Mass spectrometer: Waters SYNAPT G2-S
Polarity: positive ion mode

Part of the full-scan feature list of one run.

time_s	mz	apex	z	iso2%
845	276.8876	5.4e2	-	-
845	408.8548	5.2e2	-	-
845	305.8662	3.7e2	-	-
845	312.8387	3.5e2	-	-
845	451.7879	2.8e2	-	-
845	325.8287	2.8e2	-	-
845	311.8343	2.7e2	-	-
845	284.8542	2.5e2	-	-
845	177.9216	2.3e2	-	-
849	128.9709	6.1e2	-	-
849	189.8641	5.0e2	-	-
849	298.8544	3.4e2	-	-
849	180.4271	2.0e2	-	-
854	219.9288	1.0e3	-	-
854	412.7616	9.3e2	1	-
854	263.8700	6.6e2	-	-
854	110.9607	6.1e2	-	-
854	220.9247	4.8e2	-	-
854	190.8733	3.9e2	-	-
854	253.8574	3.9e2	-	-
854	179.9351	2.1e2	-	-
857	250.8390	2.4e2	-	-
857	201.4016	2.3e2	-	-
857	185.8857	2.3e2	-	-
862	289.9023	2.6e2	-	-
862	464.7394	2.4e2	-	-
862	318.7928	2.1e2	-	-
862	279.8423	2.1e2	-	-
865	381.0770	3.2e2	-	-
865	214.9230	2.9e2	-	-
865	209.8720	1.7e2	-	-
869	172.8628	9.8e2	-	-
869	445.8043	7.7e2	-	-
869	260.8588	4.3e2	-	-
874	297.8724	2.7e2	-	-
877	334.8277	3.4e2	-	-
877	278.8326	2.4e2	-	-
882	192.9297	1.0e3	-	-
